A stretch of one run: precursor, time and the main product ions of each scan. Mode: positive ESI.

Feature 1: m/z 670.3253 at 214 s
<pre>
[81.005]=4
[84.081]=36
[100.077]=7
[110.098]=6
[119.050]=17
[120.058]=6
[139.064]=5
[140.072]=5
[153.104]=23
[155.119]=8
[184.147]=26
[209.083]=10
[265.086]=100
[266.093]=11
[329.069]=7
[381.076]=20
[448.233]=22
[459.117]=23
[495.482]=6
[503.275]=28
[504.277]=9
[615.291]=18
[647.914]=7
[670.321]=52
</pre>

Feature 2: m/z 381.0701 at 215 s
<pre>
[79.055]=3
[80.948]=3
[81.071]=14
[93.071]=12
[95.086]=4
[107.086]=5
[113.001]=3
[115.077]=2
[119.087]=2
[121.102]=2
[125.097]=4
[149.134]=11
[159.118]=3
[160.039]=10
[169.029]=10
[187.026]=5
[188.033]=3
[195.139]=3
[216.027]=100
[217.034]=14
[221.119]=3
[256.229]=2
[267.071]=5
[269.174]=33
[277.699]=3
[291.042]=2
[339.094]=11
[381.069]=76
</pre>

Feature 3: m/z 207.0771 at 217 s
<pre>
[84.960]=56
[95.049]=2
[102.970]=11
[110.060]=2
[120.981]=4
[125.986]=10
[143.997]=23
[149.060]=3
[162.007]=3
[166.050]=100
[167.053]=11
</pre>

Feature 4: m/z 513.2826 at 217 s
<pre>
[81.034]=5
[81.071]=15
[91.054]=4
[93.071]=15
[99.081]=4
[109.102]=15
[110.072]=16
[113.000]=29
[121.102]=6
[133.102]=6
[137.025]=6
[140.070]=8
[149.134]=6
[151.113]=4
[156.079]=5
[159.118]=8
[169.026]=100
[170.031]=7
[177.130]=14
[229.143]=27
[251.168]=22
[333.249]=4
[351.259]=15
[363.158]=24
[364.163]=5
[377.184]=5
[416.199]=6
[447.354]=5
</pre>

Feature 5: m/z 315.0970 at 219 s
<pre>
[81.071]=3
[84.960]=3
[99.044]=16
[121.066]=5
[122.061]=5
[123.118]=2
[134.061]=3
[138.056]=4
[150.055]=35
[166.052]=4
[178.052]=5
[193.124]=5
[217.061]=100
[218.068]=12
[220.909]=3
[225.047]=9
[232.932]=14
[243.058]=4
[250.146]=5
[250.942]=9
[255.080]=4
[264.159]=17
[265.164]=6
[271.111]=5
[282.173]=12
[287.104]=6
[299.048]=18
[315.097]=44
</pre>

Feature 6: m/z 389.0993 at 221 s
<pre>
[81.071]=2
[89.060]=2
[93.071]=1
[95.050]=3
[102.092]=2
[110.061]=5
[123.118]=2
[125.061]=2
[137.049]=7
[138.056]=5
[149.023]=50
[152.072]=1
[153.055]=10
[166.050]=100
[167.036]=6
[167.055]=8
[181.039]=2
[192.056]=1
[194.047]=7
[196.061]=72
[197.064]=10
[202.110]=2
[207.079]=2
[224.056]=15
[225.063]=2
[231.082]=1
[251.070]=5
[361.027]=3
</pre>

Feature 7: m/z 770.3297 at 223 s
<pre>
[81.071]=13
[113.000]=16
[113.097]=10
[145.061]=17
[170.100]=39
[186.076]=15
[205.050]=12
[231.043]=17
[272.118]=18
[277.215]=25
[334.219]=27
[352.238]=15
[408.257]=34
[409.256]=20
[436.261]=10
[455.259]=11
[511.284]=100
[512.286]=33
[520.259]=10
[529.304]=10
[537.299]=13
[583.306]=25
[584.309]=13
[623.277]=43
[624.281]=15
[640.326]=50
[641.327]=21
[658.337]=15
</pre>

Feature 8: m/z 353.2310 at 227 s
<pre>
[81.071]=5
[93.071]=3
[107.087]=4
[119.050]=4
[123.081]=3
[124.088]=3
[147.046]=14
[148.089]=10
[150.057]=2
[162.057]=4
[163.039]=20
[164.073]=10
[175.162]=3
[178.076]=4
[193.101]=19
[230.140]=30
[231.127]=3
[231.151]=12
[248.905]=3
[249.160]=100
[277.155]=23
[305.150]=4
[308.905]=12
[322.213]=31
[323.221]=4
[336.256]=7
[337.181]=10
[353.230]=75
</pre>

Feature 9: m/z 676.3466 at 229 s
<pre>
[81.071]=4
[93.070]=4
[95.050]=3
[95.086]=5
[130.051]=4
[147.119]=3
[170.100]=44
[173.135]=4
[177.034]=3
[185.039]=3
[216.059]=4
[231.044]=15
[272.119]=28
[273.129]=9
[277.220]=14
[334.225]=11
[351.254]=3
[409.258]=11
[426.276]=13
[511.291]=9
[512.293]=3
[529.294]=100
[530.298]=39
[531.305]=10
[583.307]=4
[601.321]=5
[640.333]=4
[676.354]=5
</pre>

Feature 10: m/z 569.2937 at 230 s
<pre>
[140.068]=11
[159.117]=1
[184.077]=5
[274.722]=1
[407.246]=2
[457.212]=2
[471.229]=6
[484.384]=1
[569.294]=100
</pre>

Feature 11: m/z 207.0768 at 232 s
<pre>
[84.960]=55
[95.049]=2
[102.970]=10
[110.060]=2
[120.981]=4
[125.986]=9
[143.997]=24
[149.060]=3
[162.008]=2
[166.050]=100
[167.053]=12
</pre>

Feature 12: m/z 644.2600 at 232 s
<pre>
[81.071]=4
[86.958]=3
[120.004]=13
[140.068]=30
[174.016]=6
[179.051]=5
[189.025]=62
[199.047]=7
[217.058]=4
[225.028]=17
[239.043]=6
[273.050]=15
[287.058]=8
[287.819]=3
[300.056]=28
[301.045]=38
[318.068]=32
[350.066]=5
[371.169]=20
[390.140]=4
[453.249]=12
[497.224]=5
[515.216]=39
[516.223]=9
[624.261]=7
[626.255]=5
[644.258]=100
</pre>

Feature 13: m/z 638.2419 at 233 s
<pre>
[201.021]=13
[211.042]=8
[219.032]=16
[222.059]=12
[229.052]=4
[240.069]=4
[255.033]=20
[267.030]=5
[268.061]=16
[285.042]=4
[286.076]=9
[294.039]=19
[312.049]=100
[313.085]=9
[330.061]=25
[331.158]=24
[346.045]=12
[349.169]=37
[350.178]=4
[365.144]=15
[381.147]=3
[383.155]=23
[384.166]=3
[509.210]=13
[510.211]=4
[563.222]=10
[620.241]=8
[638.242]=91
</pre>

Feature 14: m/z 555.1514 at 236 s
<pre>
[140.070]=5
[145.030]=17
[153.020]=9
[169.052]=6
[177.055]=70
[181.052]=16
[208.073]=18
[226.086]=5
[241.054]=5
[255.069]=13
[256.076]=13
[284.067]=30
[285.074]=6
[287.058]=3
[299.054]=66
[300.063]=15
[301.073]=4
[303.089]=4
[312.061]=21
[313.069]=4
[315.051]=20
[316.059]=5
[329.066]=54
[330.071]=30
[331.081]=100
[332.085]=18
[351.189]=5
[555.151]=61
</pre>

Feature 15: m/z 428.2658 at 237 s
<pre>
[81.071]=4
[93.071]=2
[95.087]=2
[102.092]=4
[105.071]=3
[123.118]=1
[136.062]=100
[137.066]=5
[147.119]=4
[171.119]=3
[189.129]=1
[196.135]=1
[207.138]=5
[239.167]=2
[275.205]=3
[340.326]=1
[410.259]=2
[428.266]=31
</pre>

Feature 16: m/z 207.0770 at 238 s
<pre>
[84.960]=66
[95.049]=2
[102.970]=13
[110.060]=2
[120.981]=5
[123.044]=1
[125.986]=13
[143.997]=29
[149.060]=3
[162.008]=3
[166.050]=100
[167.013]=1
[167.053]=11
</pre>

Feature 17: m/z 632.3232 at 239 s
<pre>
[81.070]=4
[85.029]=4
[93.071]=4
[95.050]=4
[95.086]=4
[107.086]=8
[123.117]=17
[133.102]=6
[145.063]=12
[163.114]=12
[216.059]=11
[231.044]=20
[275.202]=15
[282.982]=5
[285.125]=20
[307.226]=32
[308.235]=8
[332.208]=5
[364.231]=23
[382.247]=4
[407.243]=10
[467.257]=100
[468.262]=36
[469.269]=10
[485.268]=24
[486.277]=5
[557.292]=7
[615.216]=16
</pre>

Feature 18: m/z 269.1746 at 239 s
<pre>
[79.055]=22
[81.070]=100
[83.050]=6
[83.086]=23
[85.066]=13
[91.055]=15
[93.070]=64
[95.085]=32
[97.065]=25
[105.071]=7
[107.086]=41
[109.102]=5
[111.081]=8
[117.071]=13
[119.087]=6
[121.101]=28
[123.118]=6
[125.061]=5
[131.087]=13
[133.102]=14
[135.118]=13
[149.133]=56
[150.138]=6
[159.107]=6
[159.119]=26
[177.130]=14
[195.141]=21
[251.203]=7
</pre>

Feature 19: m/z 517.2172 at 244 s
<pre>
[111.045]=1
[123.117]=1
[134.983]=4
[137.060]=8
[147.045]=3
[184.075]=1
[186.968]=1
[209.021]=1
[231.177]=1
[269.110]=1
[271.064]=3
[277.184]=3
[305.108]=4
[349.200]=10
[350.206]=1
[351.190]=1
[373.204]=1
[405.151]=4
[405.177]=4
[405.225]=100
[406.228]=33
[407.238]=5
[423.242]=3
[471.172]=1
[517.216]=22
</pre>

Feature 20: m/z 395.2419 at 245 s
<pre>
[81.071]=4
[86.061]=1
[88.076]=3
[88.112]=1
[93.071]=2
[95.086]=2
[97.065]=2
[102.093]=5
[107.086]=1
[111.081]=1
[158.154]=100
[159.158]=7
[171.119]=1
[185.044]=1
[189.130]=1
[209.118]=5
[238.146]=1
[253.182]=1
[254.216]=5
[272.222]=18
[281.083]=9
[299.096]=1
[299.157]=2
[348.845]=1
[369.066]=1
</pre>

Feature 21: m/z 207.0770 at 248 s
<pre>
[84.960]=59
[95.049]=2
[102.970]=12
[110.060]=2
[120.981]=4
[125.986]=10
[138.055]=1
[143.997]=27
[149.060]=3
[162.008]=3
[166.050]=100
[167.013]=1
[167.053]=11
</pre>

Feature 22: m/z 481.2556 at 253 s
<pre>
[79.055]=2
[81.071]=4
[85.102]=6
[91.055]=2
[93.071]=3
[95.086]=2
[105.071]=4
[109.102]=2
[113.001]=7
[113.096]=8
[121.102]=2
[123.082]=2
[125.098]=2
[133.103]=2
[140.068]=100
[141.073]=2
[147.119]=5
[157.102]=2
[165.130]=9
[169.029]=6
[277.215]=11
[278.224]=2
[347.220]=36
[348.229]=7
[351.259]=7
[369.271]=10
[370.272]=2
[421.187]=2
</pre>

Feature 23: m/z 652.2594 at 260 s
<pre>
[191.018]=15
[201.020]=15
[211.041]=6
[219.031]=8
[222.058]=8
[229.052]=5
[245.031]=5
[255.029]=26
[268.063]=8
[286.074]=8
[294.043]=7
[312.050]=100
[313.058]=16
[328.106]=9
[329.109]=6
[330.060]=29
[331.165]=6
[337.084]=19
[338.087]=9
[349.172]=6
[379.167]=22
[401.215]=5
[464.169]=5
[523.225]=15
[524.219]=6
[577.235]=19
[578.238]=5
[652.257]=78
</pre>

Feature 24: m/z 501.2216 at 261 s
<pre>
[79.055]=2
[81.071]=3
[93.071]=2
[96.086]=2
[97.102]=2
[107.051]=2
[107.086]=3
[109.102]=2
[122.147]=2
[124.114]=3
[125.097]=3
[134.982]=19
[135.119]=2
[152.128]=2
[193.977]=2
[262.714]=2
[277.220]=2
[293.214]=3
[316.195]=7
[333.209]=3
[389.230]=100
[390.234]=31
[501.222]=38
</pre>

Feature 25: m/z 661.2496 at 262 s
<pre>
[105.070]=4
[147.046]=6
[169.134]=4
[194.047]=8
[217.987]=4
[291.967]=4
[333.183]=4
[385.669]=4
[409.025]=4
[472.182]=16
[506.611]=4
[531.227]=6
[559.220]=48
[560.222]=35
[561.228]=5
[587.224]=8
[589.223]=4
[619.240]=100
[620.244]=66
[621.244]=30
[661.251]=57
</pre>

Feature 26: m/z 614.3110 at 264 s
<pre>
[81.071]=7
[95.087]=7
[105.071]=3
[107.086]=2
[121.102]=3
[129.067]=2
[133.102]=4
[147.119]=7
[163.114]=3
[168.084]=10
[231.048]=8
[264.146]=7
[270.103]=15
[271.113]=3
[275.204]=9
[296.167]=38
[297.172]=9
[307.231]=3
[364.236]=5
[382.248]=7
[383.248]=3
[398.188]=32
[399.193]=13
[467.258]=100
[468.260]=33
[469.269]=7
[539.279]=13
[540.288]=3
</pre>

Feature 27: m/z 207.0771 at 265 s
<pre>
[84.960]=70
[95.049]=2
[102.970]=14
[110.060]=2
[120.981]=6
[125.986]=13
[138.055]=1
[143.997]=31
[149.060]=3
[162.007]=3
[166.050]=100
[167.013]=2
[167.053]=12
</pre>

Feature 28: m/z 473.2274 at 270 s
<pre>
[79.055]=2
[81.071]=2
[96.895]=1
[121.066]=6
[132.063]=1
[136.064]=14
[148.998]=54
[174.093]=2
[198.152]=1
[246.025]=1
[268.287]=1
[272.252]=2
[277.145]=2
[318.213]=2
[329.211]=2
[347.179]=5
[347.219]=100
[348.223]=24
[386.194]=11
[387.202]=2
[473.228]=24
</pre>

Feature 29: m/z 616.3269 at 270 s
<pre>
[81.070]=4
[95.086]=4
[116.018]=5
[121.103]=3
[162.025]=4
[170.100]=15
[216.059]=3
[231.043]=11
[256.137]=6
[272.119]=13
[273.129]=3
[277.216]=6
[308.209]=3
[309.193]=5
[334.225]=4
[335.211]=4
[340.236]=4
[358.163]=3
[366.247]=11
[367.253]=4
[384.265]=4
[409.261]=4
[469.212]=4
[469.273]=100
[470.276]=35
[471.276]=5
[541.294]=11
[542.305]=4
</pre>

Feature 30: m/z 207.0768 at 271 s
<pre>
[84.960]=64
[95.049]=1
[102.970]=14
[110.060]=2
[120.981]=5
[125.986]=12
[143.997]=30
[149.060]=3
[162.008]=3
[166.050]=100
[167.013]=1
[167.053]=11
</pre>

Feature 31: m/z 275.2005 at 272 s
<pre>
[79.055]=24
[81.071]=28
[83.087]=20
[91.056]=62
[93.071]=32
[95.087]=34
[105.071]=94
[107.087]=33
[109.103]=18
[117.072]=24
[119.087]=100
[121.103]=16
[129.072]=15
[131.087]=36
[133.103]=99
[135.119]=18
[145.104]=36
[147.119]=92
[148.123]=16
[149.099]=15
[157.104]=19
[159.120]=52
[161.135]=34
[173.136]=21
[185.136]=23
[203.147]=21
[239.184]=18
[257.195]=39
</pre>

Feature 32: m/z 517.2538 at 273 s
<pre>
[81.071]=2
[83.086]=6
[85.102]=1
[93.071]=2
[95.086]=2
[97.102]=2
[105.071]=2
[107.086]=2
[119.087]=2
[121.103]=2
[133.103]=2
[134.982]=14
[140.070]=5
[147.044]=13
[147.118]=2
[165.129]=2
[209.021]=2
[277.220]=5
[349.241]=10
[398.202]=6
[405.211]=3
[405.261]=100
[406.265]=30
[407.273]=2
[412.256]=2
[423.279]=4
[430.228]=6
[517.253]=31
</pre>

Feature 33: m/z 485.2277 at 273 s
<pre>
[79.055]=1
[81.071]=5
[83.086]=2
[90.977]=1
[91.055]=1
[93.071]=4
[99.082]=1
[105.071]=1
[107.087]=4
[109.102]=1
[121.102]=2
[134.982]=18
[135.118]=2
[149.134]=1
[151.113]=1
[163.114]=1
[179.146]=5
[209.021]=3
[275.204]=1
[317.214]=5
[373.235]=100
[374.239]=27
[375.249]=2
[391.253]=6
[398.198]=1
[465.127]=1
[469.232]=11
[485.227]=22
</pre>

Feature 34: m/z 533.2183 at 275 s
<pre>
[104.108]=22
[184.076]=30
[186.970]=8
[204.981]=6
[287.055]=69
[333.180]=22
[347.264]=30
[351.185]=60
[352.189]=13
[353.207]=18
[365.201]=32
[365.273]=16
[366.904]=6
[369.201]=22
[373.428]=5
[383.211]=100
[384.220]=24
[421.244]=11
[421.303]=41
[422.305]=19
[445.173]=6
[459.189]=9
[469.176]=9
[487.180]=35
[488.185]=8
[501.198]=9
[519.201]=44
[520.213]=18
</pre>

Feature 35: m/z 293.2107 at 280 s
<pre>
[79.054]=36
[81.070]=70
[83.087]=30
[91.054]=28
[93.070]=53
[95.049]=71
[95.086]=61
[97.101]=40
[99.082]=38
[105.070]=49
[107.086]=79
[109.101]=43
[119.086]=42
[121.101]=41
[125.096]=41
[133.101]=56
[135.117]=30
[145.101]=32
[147.117]=33
[149.097]=32
[151.112]=79
[163.112]=50
[189.113]=27
[223.133]=34
[237.112]=22
[275.200]=100
[276.204]=25
[277.216]=56
</pre>

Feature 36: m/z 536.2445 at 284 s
<pre>
[81.071]=6
[105.071]=5
[121.066]=6
[131.087]=29
[132.095]=10
[145.089]=4
[147.046]=6
[184.074]=9
[197.136]=5
[214.163]=26
[226.898]=4
[236.145]=7
[287.059]=7
[288.061]=5
[299.065]=7
[355.768]=5
[356.188]=9
[404.149]=5
[416.212]=10
[417.217]=5
[476.226]=55
[477.238]=20
[519.384]=4
[536.247]=100
</pre>

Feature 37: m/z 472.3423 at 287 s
<pre>
[93.071]=1
[111.045]=1
[116.872]=1
[124.965]=1
[133.102]=1
[134.983]=2
[136.062]=8
[140.069]=2
[166.052]=1
[178.225]=1
[195.118]=1
[213.230]=1
[263.139]=24
[264.146]=4
[280.157]=1
[353.180]=1
[358.168]=1
[384.185]=5
[385.186]=1
[433.122]=1
[472.342]=100
</pre>

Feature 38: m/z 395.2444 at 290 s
<pre>
[79.055]=1
[81.071]=2
[93.070]=1
[95.087]=3
[105.070]=1
[107.086]=1
[109.102]=1
[119.086]=31
[121.103]=1
[133.067]=1
[133.103]=2
[135.082]=1
[145.103]=1
[147.118]=1
[171.119]=1
[173.135]=1
[239.126]=6
[240.134]=1
[268.194]=3
[268.232]=1
[304.269]=3
[333.169]=1
[345.211]=3
[359.224]=1
[377.230]=31
[378.234]=9
[379.322]=3
[395.241]=100
</pre>

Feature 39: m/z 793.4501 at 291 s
<pre>
[303.119]=1
[379.246]=15
[380.249]=3
[437.194]=100
[438.140]=1
[438.197]=30
[439.200]=4
</pre>

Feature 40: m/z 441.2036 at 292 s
<pre>
[79.055]=2
[81.070]=5
[95.087]=3
[107.086]=3
[119.087]=4
[121.102]=3
[134.982]=36
[163.113]=3
[243.091]=21
[255.078]=3
[261.105]=11
[265.115]=13
[267.127]=7
[283.122]=18
[286.242]=11
[297.141]=12
[329.209]=62
[330.212]=14
[331.165]=3
[343.137]=3
[347.220]=78
[348.224]=20
[349.172]=3
[363.186]=3
[381.204]=4
[423.193]=4
[424.349]=10
[441.202]=100
</pre>

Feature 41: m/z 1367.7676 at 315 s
<pre>
[79.054]=1
[81.070]=4
[83.086]=2
[93.070]=1
[95.086]=5
[97.101]=1
[107.085]=1
[109.101]=2
[119.086]=1
[121.101]=1
[123.117]=1
[133.101]=1
[134.982]=55
[209.018]=1
[337.273]=22
[338.277]=5
[359.256]=8
[360.259]=1
[471.248]=100
[472.251]=21
[473.253]=1
[917.591]=1
</pre>

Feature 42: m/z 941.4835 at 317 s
<pre>
[124.938]=6
[156.964]=19
[169.029]=2
[212.994]=2
[325.216]=2
[337.279]=2
[461.204]=23
[462.207]=6
[471.253]=1
[493.130]=3
[493.230]=100
[494.233]=26
[495.247]=3
[556.206]=3
[557.198]=7
[558.198]=5
[559.207]=1
[629.232]=2
[630.227]=4
[631.228]=5
[632.243]=2
</pre>

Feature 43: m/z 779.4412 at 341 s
<pre>
[81.070]=2
[86.097]=14
[95.086]=2
[104.107]=1
[109.102]=1
[117.093]=1
[125.000]=6
[134.982]=2
[137.062]=1
[146.982]=8
[184.074]=100
[185.077]=3
[349.200]=2
[597.484]=3
[667.454]=21
[668.458]=11
[669.460]=2
[721.480]=2
[779.444]=6
</pre>

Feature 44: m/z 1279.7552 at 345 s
<pre>
[91.058]=4
[149.046]=1
[225.045]=1
[239.098]=3
[299.065]=2
[461.242]=1
[533.254]=16
[534.271]=4
[591.273]=3
[592.273]=3
[593.184]=4
[593.277]=100
[594.280]=39
[595.294]=5
[621.279]=2
</pre>

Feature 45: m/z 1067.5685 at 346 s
<pre>
[460.226]=2
[461.232]=4
[462.237]=1
[505.217]=1
[533.255]=42
[534.258]=16
[535.261]=2
[565.285]=1
[593.277]=100
[594.280]=44
[595.282]=5
</pre>

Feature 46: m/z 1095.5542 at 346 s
<pre>
[81.069]=1
[105.069]=1
[119.084]=1
[133.100]=1
[145.100]=1
[446.207]=1
[447.219]=3
[474.203]=3
[475.212]=6
[476.215]=2
[487.212]=2
[488.216]=1
[501.229]=1
[533.256]=7
[534.261]=2
[561.250]=75
[562.254]=30
[563.257]=4
[589.245]=2
[593.277]=4
[594.281]=2
[621.272]=100
[622.275]=44
[623.277]=5
[1067.597]=1
</pre>

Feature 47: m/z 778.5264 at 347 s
<pre>
[81.070]=3
[86.097]=11
[95.086]=3
[109.101]=2
[113.000]=2
[119.086]=1
[121.101]=1
[125.000]=6
[133.101]=2
[134.982]=1
[137.060]=2
[146.984]=2
[147.117]=1
[169.026]=2
[179.143]=2
[184.074]=100
[185.077]=4
[329.247]=4
[330.251]=2
[331.263]=2
[385.273]=3
[386.279]=2
[387.290]=2
[665.517]=1
[666.518]=1
[667.452]=17
[668.457]=6
[778.538]=1
</pre>

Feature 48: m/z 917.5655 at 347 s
<pre>
[479.249]=9
[480.256]=4
[487.224]=5
[503.252]=5
[517.224]=18
[518.228]=11
[519.245]=5
[535.235]=8
[537.251]=7
[547.237]=5
[551.268]=100
[552.274]=57
[553.280]=12
[579.248]=13
[580.247]=8
[589.248]=7
[590.259]=4
[595.267]=5
[607.255]=12
[608.266]=5
[609.277]=5
[621.259]=9
[622.253]=4
[639.268]=35
[640.273]=17
[899.553]=4
[900.558]=5
[917.573]=19
</pre>

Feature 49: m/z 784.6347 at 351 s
<pre>
[79.054]=3
[81.070]=5
[86.097]=4
[93.070]=5
[94.065]=5
[95.086]=5
[105.070]=3
[107.086]=4
[119.086]=4
[121.101]=5
[124.087]=6
[133.101]=3
[135.117]=3
[184.074]=35
[185.077]=4
[233.227]=3
[245.227]=4
[250.253]=7
[262.253]=100
[263.257]=21
[280.263]=8
[342.338]=3
[574.555]=3
[586.556]=16
[587.560]=9
[588.569]=4
[604.566]=7
[605.571]=4
</pre>

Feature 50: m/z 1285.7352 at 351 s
<pre>
[177.055]=4
[422.245]=2
[459.213]=4
[472.226]=2
[476.220]=2
[477.225]=2
[485.237]=5
[486.238]=3
[499.213]=2
[503.246]=3
[504.253]=2
[514.233]=3
[517.265]=4
[535.268]=4
[536.275]=2
[545.255]=77
[546.258]=47
[547.261]=9
[564.274]=3
[573.250]=17
[574.254]=11
[575.256]=3
[605.277]=44
[606.280]=29
[607.285]=6
[623.287]=100
[624.290]=66
[625.294]=14
</pre>

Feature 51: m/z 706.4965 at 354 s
<pre>
[81.070]=4
[83.085]=1
[95.086]=4
[109.101]=2
[134.982]=2
[169.026]=2
[327.078]=12
[328.079]=2
[383.141]=33
[384.144]=5
[439.204]=57
[440.207]=10
[495.266]=100
[496.269]=23
[497.273]=3
[551.329]=47
[552.332]=13
[553.336]=2
[575.505]=1
[576.508]=11
[577.512]=5
[595.472]=2
[607.392]=57
[608.395]=15
[609.400]=2
[663.455]=39
[664.458]=10
[665.457]=2
</pre>

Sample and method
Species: Zea mays
Instrument: Q-Exactive
Study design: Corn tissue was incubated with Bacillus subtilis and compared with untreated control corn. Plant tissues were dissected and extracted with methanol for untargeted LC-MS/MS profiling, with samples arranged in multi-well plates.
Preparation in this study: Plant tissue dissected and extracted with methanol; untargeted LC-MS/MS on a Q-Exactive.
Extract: methanol
Material: corn plant tissue
Treatment: untreated control
Data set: Corn-Bacillus Interaction V
Tags: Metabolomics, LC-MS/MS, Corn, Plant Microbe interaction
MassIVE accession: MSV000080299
